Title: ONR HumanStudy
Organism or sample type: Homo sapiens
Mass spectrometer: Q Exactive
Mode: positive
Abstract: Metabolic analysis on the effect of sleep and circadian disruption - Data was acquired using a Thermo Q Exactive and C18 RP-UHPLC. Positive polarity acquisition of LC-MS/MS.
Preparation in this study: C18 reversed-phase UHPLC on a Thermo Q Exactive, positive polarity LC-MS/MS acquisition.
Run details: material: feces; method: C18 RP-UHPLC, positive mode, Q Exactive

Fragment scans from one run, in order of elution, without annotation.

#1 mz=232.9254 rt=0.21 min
84.960, 999; 88.022, 58; 102.970, 150; 120.982, 71; 158.928, 97; 176.938, 170; 188.958, 98; 192.987, 70; 194.949, 79; 204.933, 169; 206.966, 115; 208.961, 148; 209.961, 66; 210.956, 130; 211.943, 77; 216.950, 854; 222.946, 67; 232.928, 259

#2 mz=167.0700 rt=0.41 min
84.960, 412; 102.970, 106; 105.963, 43; 107.049, 42; 120.081, 999; 120.981, 54; 121.084, 212; 130.982, 150; 144.998, 389; 167.070, 132

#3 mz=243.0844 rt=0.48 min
70.065, 477; 71.050, 260; 84.045, 262; 84.081, 546; 86.060, 338; 86.096, 313; 95.049, 285; 116.071, 241; 123.044, 248; 140.047, 271; 143.034, 310; 149.961, 258; 154.050, 244; 155.071, 380; 165.055, 247; 181.050, 379; 198.079, 290; 243.084, 999

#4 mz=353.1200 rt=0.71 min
70.066, 31; 84.081, 117; 85.029, 38; 97.029, 36; 116.071, 31; 128.072, 35; 130.088, 51; 167.072, 38; 225.105, 38; 308.078, 32; 353.120, 999

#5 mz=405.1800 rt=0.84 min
104.071, 71; 151.039, 117; 199.064, 394; 217.074, 568; 218.081, 54; 227.062, 159; 235.088, 71; 245.046, 55; 245.069, 999; 246.076, 104; 263.080, 112; 303.085, 159; 341.169, 87; 359.181, 70

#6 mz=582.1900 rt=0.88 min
103.013, 42; 126.082, 51; 151.041, 310; 165.057, 61; 253.939, 52; 303.085, 999; 304.091, 152; 306.098, 45; 358.007, 46; 481.929, 66; 536.173, 48; 552.305, 59

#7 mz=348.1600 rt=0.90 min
85.028, 154; 97.028, 86; 151.041, 59; 151.075, 999; 152.078, 125; 169.088, 69; 303.091, 70

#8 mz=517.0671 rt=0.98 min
237.956, 49; 264.983, 77; 265.991, 105; 277.991, 75; 343.959, 48; 343.997, 999; 345.007, 238; 362.008, 136; 363.021, 71; 476.048, 88

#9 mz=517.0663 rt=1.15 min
223.978, 44; 237.958, 42; 264.978, 83; 265.986, 98; 277.991, 46; 314.993, 96; 316.006, 52; 325.005, 51; 334.017, 44; 338.012, 48; 343.960, 45; 343.997, 999; 345.001, 277; 362.008, 130; 363.020, 41; 476.039, 70

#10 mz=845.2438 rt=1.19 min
93.024, 48; 123.044, 382; 139.039, 999; 147.046, 72; 165.056, 198; 174.926, 57; 254.010, 51; 268.874, 50; 278.294, 57; 291.090, 779; 298.315, 59; 341.797, 59; 609.285, 55; 833.551, 55

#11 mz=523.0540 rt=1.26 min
85.029, 81; 123.044, 671; 139.039, 409; 151.041, 225; 186.971, 94; 210.971, 119; 252.983, 285; 264.981, 363; 265.986, 65; 266.997, 75; 291.089, 99; 303.085, 999; 319.015, 67; 325.001, 339; 326.998, 108; 345.005, 537; 346.013, 109; 363.023, 246

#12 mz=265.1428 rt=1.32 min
93.070, 452; 95.049, 619; 111.044, 453; 119.086, 616; 121.065, 507; 135.080, 999; 145.103, 464; 147.080, 513; 159.080, 564; 159.117, 525; 161.096, 599; 165.091, 622; 175.075, 959; 175.114, 565; 187.112, 616; 201.127, 551; 203.106, 844; 247.133, 696

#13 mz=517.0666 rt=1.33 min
237.958, 57; 252.980, 45; 264.983, 83; 265.991, 96; 277.991, 73; 314.998, 56; 325.006, 86; 343.959, 56; 343.997, 999; 345.002, 231; 362.008, 147; 363.018, 59; 476.049, 71

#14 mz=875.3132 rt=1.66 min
397.146, 283; 398.150, 57; 501.158, 999; 502.161, 265

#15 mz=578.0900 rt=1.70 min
169.049, 170; 184.073, 292; 185.081, 373; 234.990, 275; 240.978, 151; 256.002, 264; 257.009, 249; 282.990, 165; 283.996, 162; 298.012, 568; 310.013, 229; 311.020, 280; 312.028, 150; 385.029, 192; 400.045, 999; 401.050, 415; 419.062, 171; 442.053, 265

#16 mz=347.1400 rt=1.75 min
125.060, 77; 153.054, 374; 154.062, 70; 170.057, 70; 185.081, 999; 186.084, 117; 211.075, 781; 212.078, 146; 225.091, 103; 251.107, 80; 253.085, 149; 257.096, 50; 269.117, 46; 275.106, 93; 293.116, 40; 311.127, 54

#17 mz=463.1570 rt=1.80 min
84.082, 110; 97.029, 99; 116.072, 44; 127.040, 50; 205.047, 999; 206.053, 135; 266.076, 218; 463.157, 833

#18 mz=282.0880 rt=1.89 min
68.050, 49; 92.049, 82; 108.044, 286; 109.048, 75; 124.087, 649; 125.091, 152; 157.015, 55; 158.006, 438; 159.010, 71; 204.044, 64; 205.047, 131; 206.039, 999; 207.042, 181; 213.114, 74; 265.141, 92; 282.089, 324

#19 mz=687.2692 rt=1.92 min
181.052, 47; 202.110, 57; 301.071, 86; 409.183, 999; 410.187, 226; 411.200, 133

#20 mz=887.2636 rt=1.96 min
81.081, 66; 205.050, 290; 267.087, 114; 365.087, 81; 571.588, 87; 609.178, 999; 610.190, 261; 801.629, 72

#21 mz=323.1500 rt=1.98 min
124.076, 999; 125.079, 96; 181.050, 67; 293.062, 42; 323.151, 235

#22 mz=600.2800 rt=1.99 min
102.091, 179; 181.049, 41; 216.122, 43; 249.111, 999; 250.115, 165; 303.085, 126

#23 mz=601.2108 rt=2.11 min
84.081, 110; 151.039, 71; 153.056, 56; 155.072, 47; 169.049, 40; 181.049, 657; 182.056, 50; 205.047, 159; 213.073, 111; 343.106, 38; 357.115, 207; 358.125, 48; 601.211, 999

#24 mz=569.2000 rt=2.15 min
167.070, 158; 175.037, 270; 177.057, 65; 181.049, 732; 189.091, 108; 208.999, 46; 209.083, 75; 219.101, 999; 220.109, 89; 419.178, 65; 569.197, 281

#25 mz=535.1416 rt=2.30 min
85.028, 48; 103.039, 42; 107.049, 57; 127.039, 67; 145.088, 55; 163.077, 85; 167.070, 140; 192.042, 78; 195.102, 999; 196.105, 58; 535.142, 157

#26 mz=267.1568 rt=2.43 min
71.049, 15; 99.044, 69; 109.065, 12; 131.085, 24; 159.080, 42; 161.096, 17; 173.096, 16; 187.075, 43; 189.091, 21; 191.107, 12; 204.078, 17; 219.101, 12; 231.101, 15; 231.137, 13; 249.111, 249; 249.146, 24; 250.115, 46; 267.156, 999

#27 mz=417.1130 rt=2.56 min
84.082, 48; 95.050, 50; 99.044, 135; 121.066, 45; 123.045, 48; 123.082, 52; 125.061, 55; 153.093, 61; 165.093, 48; 167.070, 154; 177.019, 57; 181.050, 140; 183.104, 66; 191.073, 70; 192.039, 999; 193.047, 131; 347.190, 58; 417.113, 347

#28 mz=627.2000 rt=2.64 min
85.029, 88; 107.049, 999; 108.053, 58; 133.065, 511; 134.070, 110; 137.061, 57; 149.062, 100; 151.040, 94; 177.093, 90; 181.050, 212; 203.034, 151; 205.047, 918; 206.053, 115; 219.066, 192; 297.153, 152; 298.152, 52; 370.109, 44; 447.348, 55

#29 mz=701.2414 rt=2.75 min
137.062, 53; 167.072, 65; 181.049, 720; 205.047, 999; 206.050, 95; 249.075, 42; 293.103, 80; 701.243, 102

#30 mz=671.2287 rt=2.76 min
151.039, 75; 181.049, 64; 205.047, 999; 206.051, 101; 218.055, 47; 671.229, 124

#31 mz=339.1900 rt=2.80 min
99.044, 45; 136.076, 113; 164.070, 999; 165.076, 110; 182.081, 708; 183.085, 83

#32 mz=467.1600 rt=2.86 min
69.034, 43; 81.034, 61; 85.028, 53; 97.028, 42; 109.028, 50; 110.071, 288; 121.028, 999; 122.032, 85; 139.039, 205; 153.054, 83; 156.077, 373; 185.081, 218; 265.070, 92; 275.095, 43; 285.159, 74; 343.165, 108; 344.173, 676; 345.182, 73

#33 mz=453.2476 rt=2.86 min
93.054, 52; 286.154, 229; 287.159, 58; 328.164, 122; 329.172, 999; 330.177, 250

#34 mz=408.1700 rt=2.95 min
93.071, 42; 99.045, 47; 107.087, 50; 109.066, 46; 109.102, 42; 124.077, 63; 125.098, 46; 126.093, 45; 164.071, 83; 182.081, 81; 271.100, 64; 281.085, 61; 313.106, 471; 314.109, 112; 355.077, 55; 355.117, 999; 356.121, 256; 373.128, 158

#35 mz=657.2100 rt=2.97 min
89.060, 42; 181.050, 113; 205.047, 999; 206.050, 125; 249.077, 65; 311.084, 53; 333.062, 115; 347.151, 71; 349.160, 159; 349.195, 40; 657.216, 163

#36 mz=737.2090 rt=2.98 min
311.080, 82; 333.026, 45; 333.062, 999; 334.065, 164; 427.135, 335; 428.140, 84

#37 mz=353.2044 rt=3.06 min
99.044, 52; 126.091, 55; 130.065, 80; 136.076, 98; 164.070, 999; 165.076, 118; 182.081, 800; 183.087, 95

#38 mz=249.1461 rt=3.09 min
85.065, 19; 93.070, 15; 95.014, 37; 95.086, 17; 99.045, 17; 109.066, 16; 133.102, 18; 135.082, 14; 145.103, 15; 185.928, 71; 193.088, 19; 203.938, 216; 208.944, 230; 226.954, 353; 227.957, 16; 249.145, 999

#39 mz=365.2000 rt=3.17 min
95.049, 46; 95.085, 85; 99.044, 180; 123.043, 49; 125.062, 44; 136.076, 81; 138.091, 95; 148.076, 472; 165.093, 58; 166.086, 999; 167.090, 108; 194.081, 108; 231.150, 120; 273.159, 204; 274.164, 53; 291.170, 138; 301.159, 43; 319.164, 48

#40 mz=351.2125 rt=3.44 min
67.055, 15; 81.071, 24; 93.071, 26; 95.050, 27; 95.086, 22; 99.045, 36; 105.071, 28; 107.087, 32; 109.066, 31; 123.082, 31; 125.061, 30; 125.098, 37; 135.081, 15; 145.102, 16; 183.104, 35; 227.183, 32; 235.098, 26; 351.214, 999

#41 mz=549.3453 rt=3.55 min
299.174, 389; 300.182, 999; 301.186, 257; 424.259, 83; 425.266, 108; 426.271, 51; 549.345, 296

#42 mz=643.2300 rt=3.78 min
131.050, 99; 161.062, 115; 163.077, 100; 167.070, 602; 168.075, 107; 173.063, 108; 177.056, 57; 180.104, 58; 181.050, 999; 182.056, 115; 191.070, 884; 192.077, 57; 205.089, 104; 207.068, 128; 225.080, 136; 233.084, 154; 263.095, 128; 417.162, 169

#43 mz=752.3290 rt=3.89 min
137.060, 469; 145.029, 264; 151.075, 134; 161.062, 110; 163.075, 146; 177.055, 999; 178.061, 104; 189.094, 68; 287.130, 55; 351.166, 102

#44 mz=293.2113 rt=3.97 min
81.070, 331; 93.070, 272; 95.049, 534; 95.085, 368; 99.081, 234; 107.086, 426; 119.086, 247; 121.102, 221; 123.080, 317; 125.061, 274; 127.112, 303; 149.097, 269; 151.112, 513; 163.114, 351; 209.117, 719; 223.136, 218; 275.204, 285; 293.215, 999

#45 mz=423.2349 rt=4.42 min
81.070, 73; 93.070, 177; 95.050, 73; 95.086, 176; 99.045, 123; 99.081, 185; 107.086, 90; 109.066, 87; 109.102, 97; 119.087, 69; 123.081, 80; 125.097, 206; 127.113, 99; 133.102, 89; 135.082, 97; 151.077, 71; 189.114, 73; 423.236, 999

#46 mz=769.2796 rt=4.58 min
137.060, 999; 151.077, 145; 163.077, 49; 171.083, 44; 175.078, 180; 177.057, 125; 189.091, 247; 201.093, 59; 203.107, 250; 205.052, 172; 247.060, 201; 259.064, 176; 425.131, 131; 447.350, 57

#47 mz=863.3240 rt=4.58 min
137.060, 233; 145.028, 385; 151.076, 64; 175.076, 48; 177.055, 999; 178.058, 87; 203.107, 57

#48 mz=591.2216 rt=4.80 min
125.096, 47; 137.060, 999; 138.063, 101; 151.075, 153; 161.060, 56; 163.075, 60; 171.080, 53; 175.075, 204; 189.091, 208; 201.054, 41; 203.107, 241; 205.049, 262; 227.127, 93; 247.060, 342; 248.063, 56

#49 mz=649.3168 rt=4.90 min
125.096, 53; 211.094, 41; 227.128, 74; 235.093, 54; 249.109, 222; 337.104, 999; 423.198, 42; 461.214, 46; 649.317, 262

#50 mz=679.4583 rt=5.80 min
57.034, 612; 57.071, 779; 59.050, 994; 67.062, 367; 71.086, 671; 81.070, 669; 83.086, 560; 87.045, 520; 89.060, 579; 95.086, 999; 103.886, 429; 109.066, 404; 151.075, 475; 151.118, 355; 197.081, 582; 198.061, 483; 211.097, 828; 367.215, 655

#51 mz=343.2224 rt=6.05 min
89.055, 42; 89.060, 262; 90.977, 308; 105.034, 70; 107.968, 223; 133.088, 176; 163.077, 61; 241.838, 60; 299.199, 89; 343.221, 999

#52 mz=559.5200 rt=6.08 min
90.977, 175; 114.887, 59; 263.802, 55; 270.225, 49; 305.176, 79; 559.515, 999

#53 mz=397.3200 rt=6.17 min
57.071, 83; 71.048, 48; 90.977, 176; 159.921, 58; 301.071, 61; 379.314, 999; 380.325, 363

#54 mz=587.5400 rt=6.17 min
80.949, 215; 90.977, 126; 99.083, 48; 131.935, 60; 197.014, 62; 216.925, 70; 240.216, 57; 315.196, 103; 587.547, 999

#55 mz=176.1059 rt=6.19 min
82.053, 301; 88.021, 359; 94.053, 60; 95.061, 89; 107.967, 331; 108.069, 47; 119.050, 59; 120.057, 43; 134.071, 515; 135.079, 999; 136.023, 51; 136.087, 76; 153.091, 43; 161.084, 51; 176.108, 819

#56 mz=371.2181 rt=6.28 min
89.060, 43; 90.977, 979; 325.216, 194; 327.226, 999; 371.222, 75

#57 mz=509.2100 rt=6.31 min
62.050, 49; 64.022, 48; 89.060, 201; 90.976, 999; 171.846, 56; 257.114, 55; 327.226, 943; 328.233, 101; 373.233, 922; 374.240, 108; 469.337, 82; 473.766, 68

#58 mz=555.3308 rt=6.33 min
71.086, 41; 80.949, 91; 89.060, 49; 90.978, 213; 107.087, 44; 148.983, 69; 158.965, 64; 198.077, 44; 216.925, 61; 217.083, 69; 226.954, 68; 252.237, 43; 441.220, 157; 497.280, 999; 498.282, 436; 499.295, 62

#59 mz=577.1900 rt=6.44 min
52.056, 72; 61.951, 55; 90.977, 892; 101.072, 117; 140.027, 70; 160.907, 74; 227.840, 77; 327.226, 797; 328.233, 139; 373.232, 999; 374.240, 147; 465.985, 84; 467.146, 80

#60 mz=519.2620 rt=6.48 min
80.948, 22; 90.977, 38; 96.865, 20; 158.966, 20; 206.259, 24; 315.195, 132; 363.175, 37; 462.043, 26; 519.262, 999

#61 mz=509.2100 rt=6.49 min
57.071, 47; 73.029, 41; 90.977, 816; 327.226, 999; 328.237, 210; 373.232, 641; 374.241, 164; 398.297, 50

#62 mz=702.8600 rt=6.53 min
59.050, 52; 90.977, 852; 158.964, 784; 226.951, 999; 294.941, 127; 362.934, 76

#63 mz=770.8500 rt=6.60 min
90.976, 609; 95.891, 43; 158.964, 693; 184.076, 199; 186.970, 42; 226.951, 999; 294.942, 96; 362.932, 67; 539.498, 44

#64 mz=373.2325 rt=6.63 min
90.977, 999; 327.226, 935; 328.231, 200; 373.234, 229

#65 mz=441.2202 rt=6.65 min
59.061, 93; 71.086, 50; 73.029, 45; 90.977, 979; 170.967, 46; 271.158, 82; 327.226, 999; 328.235, 249; 336.098, 48; 359.748, 43; 373.233, 690; 374.238, 287; 420.724, 42

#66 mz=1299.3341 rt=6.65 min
73.048, 245; 91.057, 999; 93.055, 119; 149.047, 87; 167.056, 236; 225.046, 138; 285.008, 262; 287.006, 166; 299.066, 294; 300.061, 172; 301.064, 188; 355.070, 256; 356.071, 224; 357.068, 270; 358.073, 92; 359.035, 174; 360.029, 149; 361.026, 194

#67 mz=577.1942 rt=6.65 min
62.989, 51; 90.977, 738; 307.130, 58; 327.227, 999; 328.231, 167; 373.232, 918; 374.241, 225

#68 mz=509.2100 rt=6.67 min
89.060, 79; 90.977, 818; 261.758, 50; 327.226, 999; 328.235, 290; 343.228, 69; 373.232, 981; 373.433, 45; 374.241, 203; 436.856, 50; 439.266, 56; 469.390, 51; 505.333, 53

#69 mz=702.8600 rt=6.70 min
90.976, 843; 158.964, 779; 226.951, 999; 227.957, 66; 294.943, 119; 362.932, 92

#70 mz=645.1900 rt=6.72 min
78.019, 58; 82.926, 68; 90.977, 707; 164.921, 90; 327.226, 942; 328.235, 233; 373.233, 999; 374.242, 126; 374.891, 75; 441.225, 90; 574.171, 82

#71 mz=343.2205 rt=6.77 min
67.977, 27; 89.060, 72; 90.976, 226; 107.968, 205; 132.046, 40; 133.087, 39; 163.075, 30; 278.297, 35; 299.200, 187; 324.006, 33; 343.222, 999

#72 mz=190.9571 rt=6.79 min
108.904, 999; 149.084, 69; 149.931, 653; 167.942, 167

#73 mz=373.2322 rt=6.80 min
90.977, 972; 327.226, 999; 328.230, 270; 373.237, 271

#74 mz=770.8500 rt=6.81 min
90.976, 791; 158.964, 891; 184.075, 93; 226.931, 61; 226.951, 999; 294.941, 127; 362.931, 68
